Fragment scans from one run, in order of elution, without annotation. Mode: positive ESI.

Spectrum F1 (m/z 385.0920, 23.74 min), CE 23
50.9618	10
58.9306	10
63.9495	12
130.0941	10
270.9990	11
309.3431	12
385.0921	100

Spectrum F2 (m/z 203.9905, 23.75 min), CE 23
58.6149	17
65.8574	17
67.4709	18
80.1677	17
84.6388	19
133.2877	18
203.9903	100

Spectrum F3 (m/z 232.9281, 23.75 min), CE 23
61.0479	93
168.1860	89
232.9281	100

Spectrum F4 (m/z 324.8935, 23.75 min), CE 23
60.4307	65
61.2900	68
61.5191	67
63.5221	66
63.8546	72
75.7554	72
84.8061	76
102.5545	100
208.4895	68
262.8446	81
266.3426	76

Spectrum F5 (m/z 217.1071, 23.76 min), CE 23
74.1057	21
138.9961	22
155.0704	40
217.1065	100

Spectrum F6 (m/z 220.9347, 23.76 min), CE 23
49.9184	22
66.0716	19
90.9767	100
165.0548	19
214.1845	18

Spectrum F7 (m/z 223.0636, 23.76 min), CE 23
49.9541	21
83.0520	23
143.0641	22
150.0348	22
171.8512	22
223.0627	100

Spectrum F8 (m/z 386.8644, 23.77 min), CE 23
73.0769	84
133.8361	83
261.8940	100
273.1052	87
326.0093	95

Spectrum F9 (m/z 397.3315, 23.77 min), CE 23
112.1112	27
188.2049	30
202.0657	44
246.7964	28
277.8340	28
290.9508	30
328.9199	28
397.3307	100

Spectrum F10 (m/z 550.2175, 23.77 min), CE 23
66.0731	100
83.8825	69
121.9828	88
262.9981	90
344.9734	97

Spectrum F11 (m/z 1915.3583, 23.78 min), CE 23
154.4874	76
182.0632	81
420.4167	94
502.7896	79
527.3547	100
843.6492	98
965.2009	84
1351.2224	88
1501.2556	87

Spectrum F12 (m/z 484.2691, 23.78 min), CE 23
77.9791	43
115.1221	42
138.0726	45
198.9072	43
204.9982	47
233.2683	46
288.7475	43
426.2147	48
484.2737	100

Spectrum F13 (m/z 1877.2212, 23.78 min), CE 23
152.8895	73
162.0975	75
301.9117	68
821.3878	80
1044.5969	100
1098.6172	80
1341.6429	76
1452.5748	72
1751.7599	86

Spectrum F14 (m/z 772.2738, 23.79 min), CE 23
83.0815	51
86.0230	52
107.9671	57
132.1345	52
180.1609	50
202.0887	100
229.8330	56
370.1246	51
383.0980	52
517.7206	54
519.2272	59
577.3590	51

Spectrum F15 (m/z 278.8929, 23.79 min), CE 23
80.9476	89
133.0917	90
134.1077	100
254.7671	97

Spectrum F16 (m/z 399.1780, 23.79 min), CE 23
51.9409	3
92.1082	3
202.0657	5
229.8094	3
281.1499	3
399.1776	100

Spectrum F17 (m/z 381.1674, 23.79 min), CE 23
216.0576	7
243.0289	6
274.1030	6
288.0099	8
297.7513	6
312.8608	17
381.1669	100

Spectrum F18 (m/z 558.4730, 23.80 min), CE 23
160.5964	94
187.5204	100
202.3876	75
333.0164	83
378.5946	83
478.2930	92

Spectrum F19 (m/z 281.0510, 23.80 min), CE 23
68.0216	51
121.0753	46
218.1919	45
218.8139	48
230.9235	56
270.0806	55
281.0505	100

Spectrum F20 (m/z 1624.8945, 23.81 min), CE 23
300.1120	88
300.9955	89
471.4828	98
821.2293	74
1368.3523	100

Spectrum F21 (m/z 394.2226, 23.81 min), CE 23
82.9734	93
227.7953	100
248.1610	89
361.1716	99

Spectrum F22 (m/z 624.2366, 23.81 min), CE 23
117.0089	91
129.8299	83
195.0044	85
283.0774	96
422.8507	95
439.1230	100
581.8926	87

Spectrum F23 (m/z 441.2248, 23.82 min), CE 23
59.9224	5
104.9798	4
113.1406	4
114.9431	4
311.8212	4
331.1693	5
371.3839	4
400.9796	4
422.9848	4
441.2244	100

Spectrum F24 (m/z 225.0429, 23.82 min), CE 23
128.8857	24
225.0429	100

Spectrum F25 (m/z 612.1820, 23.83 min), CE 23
73.9652	10
165.0802	9
228.7846	11
239.0949	14
355.0701	66
356.0698	34
357.0680	100
417.0379	10
491.0588	17
612.1813	11

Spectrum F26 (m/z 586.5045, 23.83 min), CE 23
64.2462	90
79.2851	89
80.1754	81
116.8015	86
188.3957	90
222.9784	85
295.8629	87
386.7680	100

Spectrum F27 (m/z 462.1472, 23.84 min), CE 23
57.9392	76
250.9528	91
300.9778	100
436.3517	84

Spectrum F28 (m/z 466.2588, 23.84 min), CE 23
84.0711	98
85.9515	76
235.9746	92
282.1850	100
300.2401	73
369.7346	82
384.7076	86

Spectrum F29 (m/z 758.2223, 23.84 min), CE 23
149.0452	11
161.8413	4
167.0554	7
206.9330	4
212.8921	4
221.0847	10
225.0429	8
239.0951	19
281.0510	27
285.0101	5
295.1033	11
299.0616	100
341.0189	11
355.0701	36
359.0282	34
415.0361	43
429.0885	57
503.1071	58
758.2206	7

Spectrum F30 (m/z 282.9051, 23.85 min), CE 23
145.9917	82
159.8259	94
162.1406	100

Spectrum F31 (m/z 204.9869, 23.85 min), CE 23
84.9596	15
88.9781	27
204.9871	100

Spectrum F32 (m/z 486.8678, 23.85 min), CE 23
84.9830	93
109.0728	93
130.9057	100
201.0687	100

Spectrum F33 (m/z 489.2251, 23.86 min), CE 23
134.0221	9
155.8517	8
183.9393	8
207.0100	10
214.1714	7
270.7928	8
274.3399	7
324.2681	8
400.9852	10
418.9958	9
476.2771	9
489.2240	100

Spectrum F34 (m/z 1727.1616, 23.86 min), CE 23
178.6873	99
228.3500	100
233.0204	78
259.5423	79
1436.4226	91
1608.1669	94

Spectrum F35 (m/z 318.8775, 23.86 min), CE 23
51.0801	89
54.3136	85
58.8380	82
61.8563	100
62.9788	77
77.8620	81
80.7283	97
97.8118	81
188.4094	87
222.1709	81
278.5757	73

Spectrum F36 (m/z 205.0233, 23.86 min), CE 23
88.9782	20
147.9725	14
205.0230	100

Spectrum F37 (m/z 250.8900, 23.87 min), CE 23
59.9949	74
61.0282	70
135.0804	100
214.1699	84

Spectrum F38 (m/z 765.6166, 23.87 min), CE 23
81.0133	60
184.0730	100
446.5036	83
555.3180	61

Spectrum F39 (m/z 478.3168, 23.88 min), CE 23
60.0633	98
106.9541	76
114.9674	98
340.3706	80
364.2283	82
457.9249	100

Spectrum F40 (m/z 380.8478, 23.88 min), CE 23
56.0800	64
160.8286	56
180.7887	51
203.0703	56
221.8891	55
263.2567	56
312.8613	100
328.1256	57
362.7329	60
365.1527	53

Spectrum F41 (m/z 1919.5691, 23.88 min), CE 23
154.3291	75
201.0133	70
234.0974	83
234.6059	76
242.7339	74
248.3485	83
330.1633	96
353.7458	80
366.0637	82
517.3284	82
577.4998	81
619.0174	92
648.5508	85
652.5179	81
707.0612	81
742.4158	78
1134.3198	83
1160.1594	100
1172.4778	81

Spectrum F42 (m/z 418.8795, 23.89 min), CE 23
60.0668	69
111.0566	85
124.0466	87
127.0169	72
282.9051	100

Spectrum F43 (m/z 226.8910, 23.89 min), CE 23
55.3091	70
55.4782	83
59.3829	70
92.2142	79
107.2635	70
111.1946	79
140.4310	72
146.7659	82
147.3667	76
159.6145	75
169.1736	76
226.8912	100

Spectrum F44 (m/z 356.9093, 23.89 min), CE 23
91.0573	78
148.0369	77
159.9506	88
287.0068	100

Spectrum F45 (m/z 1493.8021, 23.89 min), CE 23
175.8678	56
202.0888	100
575.2669	56
623.8708	58
761.8899	57
778.5054	58
950.7291	74
1456.2432	60

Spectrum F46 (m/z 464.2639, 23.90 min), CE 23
59.0527	73
87.0894	69
134.8505	79
155.1742	69
275.3119	86
319.8766	100
366.0497	76
377.8653	77

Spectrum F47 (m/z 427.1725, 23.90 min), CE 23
104.0139	18
104.0833	17
369.9531	19
427.1734	100

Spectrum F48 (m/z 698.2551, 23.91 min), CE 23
87.0630	45
221.0846	58
225.0424	65
239.0945	75
243.9668	42
252.1826	49
295.1036	100
335.1420	44
369.1217	74
391.6815	54
506.9155	46
542.0435	49
637.5518	50
673.5414	61

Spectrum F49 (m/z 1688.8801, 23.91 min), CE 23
170.9858	92
191.2370	94
402.4843	83
1254.8126	100

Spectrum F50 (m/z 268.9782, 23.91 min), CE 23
51.0588	73
58.1252	100
58.3389	74
67.6662	79
69.3824	83
76.5705	87
85.5674	72
114.1503	81
114.3137	83
126.0361	82

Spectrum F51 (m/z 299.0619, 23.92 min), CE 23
62.9604	100
116.8499	99
166.8358	99
299.0605	98

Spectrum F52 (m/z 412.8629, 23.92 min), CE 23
100.0124	100
147.1655	90
168.9323	92
222.0464	95
223.9248	86
347.0763	83

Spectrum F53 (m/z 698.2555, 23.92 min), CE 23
226.1792	81
362.0283	100
419.1313	79
536.1888	98
569.6974	85
574.8359	83
600.1931	86

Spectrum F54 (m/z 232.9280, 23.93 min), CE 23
65.0215	80
214.9175	88
232.9283	100

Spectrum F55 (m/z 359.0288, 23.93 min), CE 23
65.8838	100
125.0646	84
229.1149	86
238.1102	87

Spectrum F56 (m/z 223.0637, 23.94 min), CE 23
70.0475	22
77.1012	20
133.1001	21
135.0808	23
136.8963	23
178.1945	20
223.0636	100

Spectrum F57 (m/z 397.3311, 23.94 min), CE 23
88.9737	31
122.0669	27
128.0893	27
172.8131	32
223.1045	27
397.3312	100

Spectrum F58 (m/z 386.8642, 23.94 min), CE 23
88.1068	70
119.8743	65
130.8808	70
192.1916	71
202.0654	100

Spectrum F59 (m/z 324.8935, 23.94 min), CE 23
54.9886	96
90.9129	89
113.1285	99
173.1871	100

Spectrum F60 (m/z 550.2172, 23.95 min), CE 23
64.9777	98
74.0248	88
172.0499	100
210.8500	88
244.9552	89
274.3028	80
277.2170	100
372.1081	96
383.9542	93
544.0956	88

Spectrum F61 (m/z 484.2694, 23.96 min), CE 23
96.0505	43
279.8494	49
287.3493	57
310.6632	45
322.3031	40
341.2239	40
408.3066	41
440.1934	44
460.8799	38
469.4330	44
484.2740	100

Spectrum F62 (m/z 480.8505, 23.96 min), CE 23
69.0768	77
120.1347	78
282.9054	100
329.1017	81
340.8426	80
350.8926	77

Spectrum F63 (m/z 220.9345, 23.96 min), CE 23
90.9766	100
200.1440	24
214.2041	32

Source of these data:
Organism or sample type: Homo sapiens
Acquired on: Thermo Orbitrap Exploris 240
Material: cultured fibroblast cells
Treatment: HCMV infection (TB40/E-GFP)
Time: 72 hours post infection
Strain: HFF-hTERT fibroblasts
Sample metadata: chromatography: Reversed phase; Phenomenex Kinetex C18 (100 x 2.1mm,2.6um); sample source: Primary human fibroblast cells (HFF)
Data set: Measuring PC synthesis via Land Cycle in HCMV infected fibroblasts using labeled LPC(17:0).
